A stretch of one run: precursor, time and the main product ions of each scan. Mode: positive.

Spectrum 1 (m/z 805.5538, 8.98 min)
(146.9793 | 100)
(184.0691 | 43)
(185.0760 | 5)
(465.2245 | 8)
(502.3131 | 15)
(506.3471 | 5)
(603.5181 | 42)
(604.5180 | 13)
(605.5253 | 4)
(625.4991 | 90)
(626.5026 | 22)
(749.4877 | 69)
(750.4931 | 21)

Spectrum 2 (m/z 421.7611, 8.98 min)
(124.9969 | 53)
(153.0193 | 22)
(163.0118 | 81)
(165.0186 | 19)
(167.0070 | 18)
(169.0092 | 29)
(170.9906 | 44)
(174.9911 | 26)
(179.0301 | 18)
(181.0235 | 34)
(184.0697 | 100)
(184.9816 | 17)
(185.0066 | 27)
(189.0031 | 41)
(194.9958 | 21)
(198.9986 | 28)
(221.0290 | 19)
(225.0343 | 19)
(239.0506 | 31)
(334.1586 | 36)
(352.1713 | 26)
(357.1794 | 19)

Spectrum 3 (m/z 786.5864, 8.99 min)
(124.9987 | 5)
(184.0731 | 100)
(185.0742 | 11)
(786.5828 | 11)

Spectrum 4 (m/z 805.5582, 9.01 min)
(146.9800 | 100)
(184.0705 | 20)
(465.2267 | 7)
(502.3197 | 8)
(524.3018 | 4)
(603.5200 | 32)
(604.5250 | 8)
(625.5025 | 85)
(626.5048 | 19)
(749.4922 | 73)
(750.4946 | 20)

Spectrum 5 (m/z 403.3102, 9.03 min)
(121.1027 | 10)
(127.9584 | 9)
(137.1267 | 9)
(154.9344 | 9)
(162.0964 | 11)
(166.0658 | 9)
(168.0054 | 9)
(171.1380 | 24)
(184.0770 | 14)
(185.0722 | 9)
(186.0253 | 9)
(194.9906 | 9)
(209.0123 | 9)
(240.8056 | 9)
(269.9463 | 10)
(291.9734 | 10)
(317.3153 | 9)
(318.9995 | 10)
(326.9799 | 9)
(345.2539 | 9)
(387.1432 | 9)
(403.3120 | 100)

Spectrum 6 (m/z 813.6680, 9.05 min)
(146.9806 | 15)
(184.0717 | 100)
(185.0745 | 7)
(626.5100 | 5)
(627.5127 | 7)
(751.5012 | 6)
(810.5764 | 11)
(811.5798 | 4)

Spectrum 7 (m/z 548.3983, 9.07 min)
(155.0073 | 10)
(198.0490 | 5)
(376.3877 | 100)
(377.3922 | 29)
(378.3907 | 4)
(394.3971 | 28)
(395.3994 | 9)
(474.3648 | 10)
(506.3497 | 10)
(530.3839 | 8)
(531.3903 | 7)
(548.3970 | 27)

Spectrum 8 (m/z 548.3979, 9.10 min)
(98.9846 | 6)
(119.0850 | 14)
(155.0090 | 14)
(184.0694 | 4)
(263.1206 | 6)
(376.3883 | 100)
(377.3922 | 33)
(378.3926 | 10)
(394.3972 | 45)
(395.3998 | 14)
(474.3621 | 15)
(475.3647 | 6)
(506.3543 | 10)
(530.3865 | 11)
(531.3911 | 6)
(548.3970 | 27)

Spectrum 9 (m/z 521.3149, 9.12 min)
(113.9663 | 3)
(137.0922 | 3)
(155.0139 | 3)
(158.9689 | 4)
(184.0717 | 15)
(226.0127 | 4)
(237.0057 | 4)
(258.1071 | 4)
(258.1627 | 3)
(276.1528 | 3)
(320.0946 | 4)
(341.7990 | 4)
(350.3717 | 8)
(351.3818 | 5)
(368.3864 | 3)
(369.2173 | 4)
(378.3439 | 4)
(379.1602 | 3)
(445.3229 | 3)
(460.2617 | 3)
(519.3192 | 3)
(521.3152 | 100)

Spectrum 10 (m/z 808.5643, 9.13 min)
(146.9802 | 100)
(184.0708 | 51)
(465.2265 | 6)
(603.5198 | 29)
(604.5237 | 14)
(625.5018 | 60)
(626.5044 | 23)
(627.5086 | 7)
(749.4911 | 45)
(750.4937 | 25)
(751.4988 | 6)
(808.5634 | 70)

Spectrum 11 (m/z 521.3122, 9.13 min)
(122.0425 | 5)
(125.0013 | 7)
(135.0487 | 5)
(140.0678 | 7)
(161.9896 | 5)
(169.0189 | 5)
(171.0614 | 5)
(184.0702 | 32)
(209.1120 | 5)
(244.1508 | 5)
(295.1825 | 6)
(350.3691 | 9)
(351.3677 | 9)
(368.3825 | 8)
(459.2365 | 5)
(464.2433 | 7)
(481.3134 | 6)
(503.2085 | 5)
(503.2977 | 5)
(519.3492 | 6)
(519.3850 | 6)
(521.3120 | 100)

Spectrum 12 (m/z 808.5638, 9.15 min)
(146.9800 | 100)
(184.0705 | 50)
(465.2285 | 5)
(603.5207 | 30)
(604.5242 | 13)
(625.5014 | 64)
(626.5044 | 25)
(627.5083 | 7)
(749.4905 | 51)
(750.4940 | 26)
(751.5013 | 6)
(808.5627 | 76)

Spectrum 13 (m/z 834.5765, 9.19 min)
(138.0532 | 15)
(146.9797 | 30)
(168.0632 | 7)
(184.0718 | 100)
(185.0701 | 12)
(186.0728 | 7)
(204.0833 | 14)
(265.2644 | 5)
(341.2993 | 5)
(502.3248 | 5)
(649.5007 | 15)
(650.5009 | 8)
(651.5141 | 9)
(653.5314 | 8)
(667.6313 | 6)
(684.6349 | 5)
(685.6339 | 6)
(773.4911 | 5)
(774.4886 | 8)
(775.5082 | 11)
(832.5625 | 11)
(834.5836 | 13)

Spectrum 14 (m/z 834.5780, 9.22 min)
(138.0562 | 9)
(146.9801 | 25)
(168.0638 | 9)
(184.0710 | 100)
(185.0729 | 19)
(204.0842 | 20)
(205.0895 | 9)
(282.2767 | 8)
(341.3006 | 8)
(575.4145 | 5)
(617.4936 | 6)
(629.5345 | 10)
(649.4897 | 9)
(650.5151 | 5)
(651.5220 | 15)
(652.5090 | 8)
(653.5294 | 9)
(684.6459 | 8)
(774.4920 | 5)
(775.5028 | 14)
(832.5645 | 16)
(834.5815 | 14)

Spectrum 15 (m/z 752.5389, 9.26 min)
(95.0849 | 6)
(119.0841 | 10)
(129.0531 | 6)
(133.0993 | 10)
(135.0760 | 5)
(135.1146 | 6)
(157.0959 | 6)
(184.0705 | 34)
(185.0737 | 7)
(185.1290 | 6)
(203.1747 | 15)
(269.2192 | 8)
(287.2270 | 6)
(294.3075 | 8)
(307.2923 | 18)
(330.2722 | 8)
(361.2647 | 100)
(362.2692 | 24)
(389.2969 | 13)
(392.2810 | 30)
(393.2883 | 6)
(611.5270 | 8)

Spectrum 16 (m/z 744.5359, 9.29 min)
(123.1150 | 4)
(184.0703 | 20)
(263.2312 | 10)
(267.2642 | 6)
(306.2736 | 7)
(337.2638 | 4)
(603.5201 | 100)
(604.5227 | 42)
(605.5254 | 13)

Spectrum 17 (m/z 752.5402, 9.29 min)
(93.0691 | 7)
(105.0698 | 8)
(117.0671 | 6)
(121.0992 | 15)
(133.0998 | 6)
(135.1166 | 7)
(184.0697 | 25)
(201.1594 | 9)
(203.1771 | 14)
(269.2186 | 9)
(294.3082 | 11)
(307.2910 | 15)
(330.2711 | 6)
(361.2658 | 100)
(362.2701 | 23)
(389.2950 | 9)
(390.3016 | 6)
(392.2831 | 28)
(393.2875 | 8)
(466.3222 | 6)
(611.5291 | 7)
(612.5343 | 5)

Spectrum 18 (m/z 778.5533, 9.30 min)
(146.9790 | 29)
(149.1288 | 8)
(161.1279 | 12)
(184.0688 | 100)
(185.0704 | 9)
(186.0744 | 12)
(307.2884 | 9)
(308.2977 | 8)
(361.2650 | 10)
(387.2787 | 28)
(388.2866 | 9)
(389.2939 | 16)
(390.2957 | 11)
(393.2830 | 7)
(467.2453 | 11)
(542.1964 | 7)
(575.4918 | 8)
(577.4960 | 8)
(598.4740 | 6)
(599.4840 | 29)
(721.4489 | 8)
(723.4740 | 11)

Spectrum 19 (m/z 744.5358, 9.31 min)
(184.0703 | 17)
(263.2312 | 5)
(306.2730 | 8)
(603.5200 | 100)
(604.5233 | 43)
(605.5270 | 9)

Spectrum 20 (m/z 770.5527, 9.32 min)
(121.1002 | 5)
(123.1171 | 4)
(138.0552 | 8)
(146.9793 | 7)
(164.0069 | 8)
(173.1297 | 6)
(184.0699 | 100)
(185.0734 | 13)
(194.9997 | 5)
(204.0844 | 9)
(332.2863 | 4)
(341.2966 | 20)
(342.3033 | 6)
(587.4922 | 6)
(627.5188 | 27)
(628.5197 | 15)
(629.5357 | 51)
(630.5386 | 26)
(631.5436 | 11)
(632.5373 | 5)
(724.4625 | 5)
(770.5457 | 5)

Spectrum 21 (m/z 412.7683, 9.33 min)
(113.9637 | 10)
(124.9984 | 15)
(150.1394 | 10)
(163.0175 | 18)
(177.1618 | 9)
(184.0662 | 10)
(204.0696 | 9)
(210.9658 | 11)
(257.0923 | 10)
(258.0366 | 8)
(307.0036 | 9)
(319.1869 | 51)
(320.1935 | 17)
(320.2563 | 9)
(323.2149 | 13)
(337.1983 | 100)
(338.2042 | 12)
(339.2169 | 10)
(341.2326 | 9)
(347.2368 | 9)
(356.2154 | 9)
(359.2408 | 10)

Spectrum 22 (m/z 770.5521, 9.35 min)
(95.0826 | 6)
(107.0851 | 5)
(109.1007 | 4)
(121.1004 | 5)
(124.9982 | 9)
(133.0968 | 5)
(135.1149 | 6)
(146.9798 | 5)
(164.0057 | 6)
(184.0702 | 100)
(185.0751 | 5)
(203.1754 | 5)
(204.0814 | 6)
(267.2654 | 4)
(289.2431 | 5)
(341.2965 | 11)
(627.5178 | 17)
(628.5267 | 7)
(629.5338 | 52)
(630.5362 | 15)
(631.5386 | 9)
(633.4953 | 5)

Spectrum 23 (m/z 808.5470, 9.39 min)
(146.9770 | 100)
(184.0661 | 24)
(465.2166 | 5)
(603.5064 | 22)
(604.5098 | 10)
(625.4881 | 56)
(626.4908 | 22)
(627.4938 | 5)
(749.4744 | 42)
(750.4767 | 16)
(751.4793 | 5)
(808.5460 | 61)

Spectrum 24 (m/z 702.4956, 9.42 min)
(95.0818 | 18)
(109.0965 | 10)
(135.1090 | 11)
(155.0049 | 9)
(184.0624 | 33)
(266.2645 | 13)
(279.2496 | 17)
(298.1495 | 8)
(311.2410 | 10)
(313.2528 | 31)
(314.2518 | 18)
(334.1449 | 11)
(337.2472 | 19)
(339.2676 | 100)
(340.2711 | 38)
(364.2367 | 21)
(365.2359 | 17)
(390.2504 | 13)
(506.3275 | 8)
(507.3312 | 10)
(561.4775 | 11)
(563.4899 | 11)

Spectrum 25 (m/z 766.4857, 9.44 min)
(95.0786 | 8)
(120.9596 | 21)
(123.1095 | 7)
(163.9972 | 39)
(184.0620 | 100)
(185.0651 | 14)
(186.0672 | 17)
(203.1716 | 11)
(204.0711 | 8)
(341.2829 | 41)
(361.2491 | 7)
(439.1920 | 7)
(578.4837 | 9)
(603.4951 | 29)
(604.5002 | 12)
(625.4777 | 22)
(626.4717 | 13)
(627.4923 | 32)
(628.4924 | 10)
(629.5105 | 44)
(723.4419 | 15)
(766.4811 | 22)

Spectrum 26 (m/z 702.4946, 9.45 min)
(83.9972 | 9)
(109.0954 | 9)
(135.1103 | 9)
(159.1055 | 14)
(164.0101 | 9)
(167.1329 | 13)
(173.9778 | 10)
(175.0912 | 11)
(184.0618 | 45)
(262.0093 | 10)
(262.2378 | 9)
(313.2533 | 47)
(314.2568 | 14)
(338.2515 | 13)
(339.2691 | 100)
(340.2725 | 36)
(364.2351 | 41)
(365.2409 | 11)
(390.2500 | 10)
(561.4858 | 10)
(562.4991 | 14)
(565.5121 | 10)

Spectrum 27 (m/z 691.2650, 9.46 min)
(98.9439 | 4)
(136.0633 | 4)
(137.0877 | 4)
(181.0187 | 4)
(184.0606 | 6)
(245.0540 | 6)
(248.0063 | 4)
(284.0897 | 4)
(328.2092 | 3)
(337.1810 | 4)
(338.1903 | 4)
(369.2140 | 4)
(391.1360 | 4)
(399.7527 | 4)
(451.3148 | 3)
(461.3354 | 4)
(502.2955 | 5)
(553.3623 | 4)
(561.3067 | 4)
(662.0171 | 4)
(671.2945 | 4)
(691.2660 | 100)

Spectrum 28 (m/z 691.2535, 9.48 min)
(131.0603 | 6)
(133.0888 | 6)
(152.0921 | 6)
(181.0854 | 6)
(184.0591 | 21)
(201.1460 | 6)
(205.1291 | 6)
(219.0948 | 6)
(219.1537 | 7)
(221.1385 | 6)
(232.0194 | 6)
(315.9474 | 7)
(321.2906 | 5)
(334.1284 | 6)
(341.6770 | 8)
(371.1963 | 6)
(417.1185 | 6)
(521.6788 | 7)
(615.2291 | 6)
(658.5632 | 6)
(688.6370 | 6)
(691.2549 | 100)

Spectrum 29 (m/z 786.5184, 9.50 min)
(124.9877 | 5)
(184.0573 | 100)
(185.0582 | 14)
(786.5156 | 16)

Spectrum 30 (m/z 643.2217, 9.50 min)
(135.0716 | 2)
(137.0144 | 2)
(139.0601 | 2)
(144.0473 | 2)
(177.9915 | 3)
(185.1151 | 2)
(224.1193 | 2)
(234.1468 | 2)
(237.0298 | 2)
(250.0283 | 2)
(331.9835 | 2)
(352.2307 | 2)
(354.1582 | 2)
(355.2063 | 3)
(375.1276 | 6)
(507.3111 | 2)
(511.3033 | 2)
(556.6353 | 2)
(622.2519 | 2)
(623.2444 | 2)
(641.0414 | 2)
(643.2212 | 100)

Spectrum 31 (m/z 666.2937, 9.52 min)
(133.0694 | 4)
(150.9970 | 5)
(161.0208 | 5)
(161.0807 | 5)
(165.0714 | 5)
(173.0985 | 5)
(184.0522 | 19)
(191.1207 | 5)
(303.0268 | 4)
(466.1482 | 5)
(478.2663 | 5)
(485.7867 | 5)
(496.9380 | 5)
(523.3467 | 6)
(559.5278 | 5)
(565.1810 | 12)
(597.8800 | 5)
(612.1509 | 7)
(621.2424 | 100)
(621.9628 | 5)
(622.2465 | 33)
(623.2633 | 5)

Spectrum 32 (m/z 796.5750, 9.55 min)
(146.9743 | 10)
(184.0639 | 100)
(185.0667 | 6)
(603.4999 | 4)
(625.4808 | 5)
(749.4631 | 5)
(750.4651 | 4)
(786.5540 | 5)

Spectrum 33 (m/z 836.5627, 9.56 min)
(135.1110 | 5)
(146.9732 | 14)
(184.0644 | 100)
(185.0653 | 7)
(186.0720 | 5)
(204.0755 | 14)
(363.2720 | 4)
(502.2927 | 5)
(617.4827 | 5)
(649.4879 | 5)
(651.4915 | 12)
(652.4891 | 7)
(652.5590 | 5)
(653.5151 | 5)
(654.5107 | 4)
(775.4838 | 6)
(776.4836 | 4)
(776.5455 | 8)
(777.5593 | 7)
(832.5369 | 6)
(834.5430 | 8)
(836.5692 | 8)

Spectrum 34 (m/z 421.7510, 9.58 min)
(124.9966 | 44)
(138.9997 | 26)
(140.9924 | 31)
(142.9932 | 34)
(158.9919 | 26)
(163.0111 | 44)
(165.0187 | 33)
(166.0565 | 31)
(167.0310 | 34)
(170.9898 | 40)
(174.9840 | 49)
(177.0163 | 26)
(181.0200 | 26)
(182.9930 | 28)
(184.0673 | 100)
(184.9806 | 28)
(185.0060 | 56)
(186.9819 | 37)
(188.9995 | 47)
(225.0336 | 43)
(334.1564 | 45)
(337.1584 | 32)

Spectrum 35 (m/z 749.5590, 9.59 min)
(95.0840 | 5)
(121.0976 | 5)
(135.1128 | 7)
(147.1107 | 5)
(184.0680 | 100)
(185.0708 | 7)
(185.1283 | 4)
(203.1723 | 7)
(269.2171 | 6)
(294.3077 | 7)
(295.3127 | 4)
(307.2856 | 8)
(361.2610 | 65)
(362.2611 | 13)
(389.2890 | 6)
(392.2767 | 22)
(604.5143 | 15)
(605.5187 | 27)
(606.5223 | 8)
(607.5336 | 5)
(611.5133 | 13)

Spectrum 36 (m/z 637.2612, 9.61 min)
(147.1096 | 11)
(148.1108 | 8)
(184.0613 | 10)
(239.0303 | 7)
(253.1853 | 5)
(274.0653 | 6)
(289.1945 | 4)
(295.0916 | 6)
(313.1077 | 5)
(337.0032 | 30)
(338.0041 | 11)
(393.0603 | 46)
(393.1458 | 7)
(394.0627 | 8)
(469.0889 | 9)
(525.1453 | 39)
(526.1491 | 8)
(527.1554 | 7)
(581.2037 | 100)
(582.2057 | 32)
(583.2063 | 15)
(637.2601 | 22)

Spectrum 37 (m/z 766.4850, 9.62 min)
(56.9424 | 10)
(111.1087 | 15)
(120.9607 | 22)
(123.1090 | 12)
(135.1102 | 18)
(164.0007 | 11)
(184.0609 | 100)
(185.0637 | 26)
(186.0657 | 19)
(187.1357 | 12)
(330.2564 | 12)
(332.2752 | 11)
(341.2819 | 24)
(342.2918 | 11)
(578.4808 | 10)
(603.4893 | 18)
(625.4748 | 16)
(626.4990 | 11)
(627.4918 | 53)
(628.4996 | 19)
(629.5053 | 65)
(766.4849 | 34)

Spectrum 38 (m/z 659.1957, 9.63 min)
(107.0729 | 2)
(138.0367 | 4)
(168.0420 | 2)
(169.0485 | 1)
(186.0498 | 2)
(201.9958 | 2)
(204.0597 | 6)
(353.2359 | 2)
(381.2497 | 2)
(391.1049 | 2)
(433.3008 | 2)
(444.1541 | 2)
(525.1056 | 2)
(527.1023 | 2)
(581.1820 | 2)
(583.1712 | 4)
(614.3334 | 2)
(639.2216 | 4)
(640.2361 | 2)
(641.2747 | 2)
(642.2414 | 2)
(659.1950 | 100)

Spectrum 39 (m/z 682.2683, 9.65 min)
(82.9652 | 6)
(147.0958 | 7)
(162.9894 | 6)
(336.9783 | 25)
(337.9837 | 11)
(393.0354 | 22)
(394.0324 | 25)
(426.2014 | 6)
(449.0813 | 7)
(471.0570 | 7)
(525.1106 | 19)
(526.1155 | 15)
(527.1114 | 11)
(581.1619 | 57)
(582.1657 | 100)
(583.1689 | 35)
(584.1766 | 7)
(637.2195 | 20)
(638.2186 | 67)
(639.2191 | 41)
(640.2247 | 7)
(682.2659 | 7)

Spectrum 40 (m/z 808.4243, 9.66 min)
(146.9550 | 24)
(184.0391 | 100)
(185.0413 | 6)
(603.4142 | 12)
(604.4172 | 6)
(625.3945 | 18)
(626.3957 | 8)
(749.3621 | 14)
(750.3633 | 9)
(808.4218 | 25)

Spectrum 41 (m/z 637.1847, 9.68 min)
(147.0901 | 8)
(239.0020 | 5)
(336.9601 | 42)
(337.9622 | 4)
(393.0115 | 39)
(394.0143 | 6)
(469.0265 | 6)
(525.0789 | 35)
(526.0811 | 9)
(581.1310 | 100)
(582.1332 | 26)
(583.1344 | 6)
(637.1826 | 30)

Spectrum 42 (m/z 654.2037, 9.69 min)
(336.9583 | 14)
(393.0098 | 29)
(469.0269 | 4)
(525.0781 | 25)
(526.0816 | 11)
(581.1288 | 100)
(582.1320 | 30)
(583.1338 | 8)
(637.1818 | 59)
(638.1853 | 22)
(639.1871 | 5)

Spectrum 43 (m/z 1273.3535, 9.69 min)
(581.1303 | 37)
(582.1323 | 13)
(583.1355 | 4)
(637.1817 | 100)
(638.1830 | 31)
(639.1876 | 8)

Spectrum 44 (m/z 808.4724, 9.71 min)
(146.9633 | 65)
(184.0499 | 100)
(465.1734 | 4)
(603.4522 | 14)
(604.4540 | 7)
(625.4312 | 50)
(626.4338 | 19)
(627.4398 | 5)
(749.4065 | 45)
(750.4092 | 17)
(751.4124 | 5)
(808.4720 | 58)

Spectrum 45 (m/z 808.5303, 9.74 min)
(146.9738 | 100)
(184.0631 | 78)
(465.2073 | 5)
(603.4944 | 21)
(604.4976 | 10)
(625.4759 | 51)
(626.4778 | 19)
(627.4828 | 8)
(749.4592 | 40)
(750.4620 | 18)
(751.4637 | 6)
(808.5293 | 60)

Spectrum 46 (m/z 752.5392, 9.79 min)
(107.0830 | 11)
(109.0995 | 6)
(119.0840 | 6)
(121.1011 | 5)
(129.0530 | 5)
(133.0997 | 8)
(175.1431 | 6)
(184.0700 | 35)
(203.1751 | 11)
(269.2199 | 6)
(294.3089 | 10)
(307.2937 | 14)
(330.2713 | 8)
(361.2650 | 100)
(362.2674 | 23)
(363.2722 | 6)
(389.2961 | 9)
(392.2828 | 30)
(393.2866 | 7)
(466.3123 | 5)
(611.5240 | 9)
(612.5264 | 5)

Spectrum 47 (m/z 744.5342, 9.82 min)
(184.0696 | 20)
(263.2301 | 7)
(267.2606 | 5)
(306.2718 | 4)
(337.2651 | 5)
(341.2990 | 5)
(603.5187 | 100)
(604.5212 | 45)
(605.5268 | 10)

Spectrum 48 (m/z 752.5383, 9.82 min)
(119.0841 | 5)
(121.1007 | 6)
(129.0535 | 8)
(133.1008 | 7)
(135.1152 | 5)
(159.1140 | 5)
(184.0696 | 24)
(185.0747 | 6)
(197.1143 | 6)
(203.1759 | 14)
(269.2191 | 6)
(294.3077 | 13)
(307.2927 | 16)
(330.2700 | 7)
(361.2647 | 100)
(362.2690 | 22)
(389.2924 | 5)
(392.2828 | 29)
(393.2848 | 9)
(466.3166 | 6)
(611.5220 | 11)
(612.5291 | 6)

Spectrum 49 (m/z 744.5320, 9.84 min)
(184.0690 | 21)
(263.2311 | 6)
(267.2615 | 6)
(306.2713 | 6)
(337.2644 | 5)
(341.2947 | 5)
(603.5169 | 100)
(604.5205 | 49)
(605.5244 | 15)

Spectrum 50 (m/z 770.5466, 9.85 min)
(107.0812 | 5)
(109.0989 | 8)
(146.9773 | 6)
(149.1301 | 8)
(163.1442 | 11)
(175.1464 | 6)
(184.0698 | 100)
(185.0734 | 6)
(194.9999 | 5)
(267.2599 | 5)
(289.2468 | 7)
(330.2788 | 5)
(332.2864 | 12)
(341.2982 | 12)
(342.3014 | 6)
(363.2766 | 6)
(587.4915 | 6)
(627.5193 | 33)
(628.5157 | 14)
(629.5305 | 86)
(630.5317 | 46)
(631.5405 | 8)

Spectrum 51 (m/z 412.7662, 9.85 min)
(120.9230 | 12)
(141.1629 | 12)
(159.0422 | 12)
(159.9736 | 16)
(162.9463 | 12)
(163.0135 | 27)
(178.1331 | 12)
(181.0231 | 16)
(186.0506 | 11)
(224.1114 | 11)
(264.2596 | 12)
(281.6867 | 12)
(289.2229 | 11)
(319.1863 | 57)
(320.1958 | 28)
(321.2070 | 13)
(323.2217 | 34)
(337.1955 | 100)
(337.2570 | 11)
(338.1980 | 29)
(339.2112 | 11)
(355.2103 | 15)

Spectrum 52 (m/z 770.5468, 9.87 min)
(107.0843 | 4)
(124.9965 | 5)
(149.1268 | 4)
(163.1447 | 4)
(175.1406 | 5)
(184.0689 | 100)
(185.0742 | 6)
(267.2657 | 5)
(332.2837 | 6)
(341.2953 | 17)
(342.2983 | 7)
(587.4830 | 5)
(627.5158 | 18)
(628.5192 | 10)
(629.5312 | 83)
(630.5363 | 36)
(631.5399 | 6)

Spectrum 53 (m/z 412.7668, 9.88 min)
(124.9969 | 32)
(152.9257 | 12)
(159.0474 | 11)
(163.0122 | 37)
(166.0603 | 24)
(166.9872 | 12)
(168.0092 | 10)
(184.0737 | 16)
(198.9632 | 14)
(228.0319 | 11)
(237.0767 | 10)
(241.9649 | 12)
(311.2974 | 11)
(312.2837 | 11)
(319.1849 | 100)
(320.1446 | 11)
(320.1843 | 15)
(322.2250 | 10)
(337.1958 | 99)
(338.2015 | 21)
(341.2296 | 25)
(359.2372 | 17)

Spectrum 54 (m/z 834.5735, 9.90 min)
(125.0024 | 4)
(146.9794 | 20)
(184.0700 | 100)
(185.0695 | 10)
(204.0835 | 13)
(629.5325 | 6)
(630.5339 | 5)
(649.4910 | 5)
(650.5070 | 5)
(651.5157 | 11)
(651.5579 | 4)
(652.5202 | 17)
(653.5267 | 7)
(653.5854 | 6)
(654.5903 | 4)
(684.6216 | 6)
(773.4909 | 5)
(775.5023 | 11)
(776.5061 | 5)
(776.5707 | 7)
(832.5608 | 5)
(834.5741 | 12)

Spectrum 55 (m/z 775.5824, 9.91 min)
(131.0843 | 5)
(164.0054 | 6)
(184.0700 | 100)
(185.0737 | 9)
(307.2916 | 6)
(339.2784 | 4)
(387.2794 | 20)
(388.2831 | 6)
(389.2997 | 6)
(392.2806 | 9)
(601.5059 | 4)
(630.5411 | 4)
(631.5391 | 5)
(632.5416 | 5)
(633.5627 | 10)
(637.5379 | 4)
(731.4690 | 6)
(775.5940 | 5)

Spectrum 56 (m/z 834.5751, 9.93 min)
(95.0855 | 5)
(146.9786 | 22)
(168.0606 | 5)
(184.0706 | 100)
(185.0717 | 11)
(204.0849 | 13)
(265.2526 | 5)
(341.2958 | 6)
(627.5194 | 5)
(629.5391 | 11)
(630.5345 | 6)
(649.4990 | 10)
(651.5117 | 8)
(652.5167 | 11)
(652.5829 | 8)
(773.4861 | 8)
(775.5069 | 12)
(776.5198 | 13)
(777.5168 | 5)
(778.5651 | 5)
(832.5507 | 5)
(834.5769 | 24)

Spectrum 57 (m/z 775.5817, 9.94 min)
(164.0063 | 6)
(184.0705 | 100)
(185.0735 | 7)
(385.2614 | 4)
(387.2803 | 19)
(389.2940 | 5)
(392.2810 | 5)
(630.5397 | 4)
(631.5425 | 10)
(633.5660 | 14)

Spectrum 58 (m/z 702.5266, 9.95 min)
(95.0834 | 6)
(107.0847 | 7)
(109.1010 | 8)
(135.1150 | 8)
(151.1450 | 5)
(184.0706 | 33)
(247.2328 | 8)
(265.2487 | 8)
(266.2807 | 13)
(279.2633 | 11)
(280.2654 | 7)
(313.2672 | 25)
(314.2689 | 17)
(337.2615 | 7)
(339.2823 | 100)
(340.2855 | 36)
(364.2526 | 21)
(365.2502 | 8)
(390.2710 | 7)
(393.2287 | 5)
(561.5062 | 10)
(562.5133 | 7)

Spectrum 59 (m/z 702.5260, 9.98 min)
(109.0981 | 6)
(121.0998 | 5)
(135.1158 | 8)
(179.1781 | 6)
(184.0694 | 41)
(265.2439 | 11)
(266.2788 | 7)
(279.2629 | 14)
(308.2918 | 5)
(311.2496 | 7)
(313.2659 | 25)
(314.2705 | 9)
(337.2708 | 8)
(339.2817 | 100)
(340.2843 | 40)
(341.2922 | 9)
(364.2522 | 13)
(365.2608 | 7)
(390.2657 | 7)
(561.5112 | 7)
(562.5131 | 6)
(565.5179 | 6)

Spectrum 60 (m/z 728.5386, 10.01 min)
(109.1034 | 22)
(125.0004 | 11)
(163.1442 | 14)
(184.0695 | 66)
(189.1580 | 12)
(205.1898 | 12)
(292.3039 | 15)
(294.3073 | 13)
(296.3152 | 11)
(308.2886 | 16)
(309.2969 | 12)
(337.2687 | 75)
(338.2697 | 13)
(339.2814 | 100)
(340.2870 | 22)
(363.2822 | 22)
(365.2517 | 16)
(390.2648 | 20)
(392.2830 | 30)
(413.2108 | 12)
(493.4681 | 12)
(591.5229 | 20)

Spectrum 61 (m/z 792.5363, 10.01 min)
(184.0708 | 100)
(185.0735 | 31)
(186.0748 | 17)
(604.5215 | 6)
(605.5334 | 8)
(789.5872 | 5)

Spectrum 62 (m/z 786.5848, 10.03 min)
(124.9985 | 5)
(184.0730 | 100)
(185.0740 | 15)
(786.5823 | 16)

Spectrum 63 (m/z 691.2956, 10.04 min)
(95.0815 | 6)
(123.1118 | 10)
(163.1424 | 8)
(175.1827 | 8)
(193.1122 | 7)
(297.8635 | 7)
(310.1420 | 7)
(331.1319 | 8)
(370.1925 | 8)
(378.3216 | 9)
(388.2526 | 7)
(393.1717 | 8)
(396.0186 | 7)
(423.1854 | 8)
(424.2348 | 7)
(539.0218 | 9)
(549.4599 | 7)
(591.2755 | 6)
(591.6429 | 7)
(604.4172 | 9)
(625.2851 | 9)
(691.2935 | 100)

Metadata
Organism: Homo sapiens
Mass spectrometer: maXis
Method: organic extract, maXis
Material: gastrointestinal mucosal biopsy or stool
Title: Human dataset
Tags: Human, Gastrointestinal tract
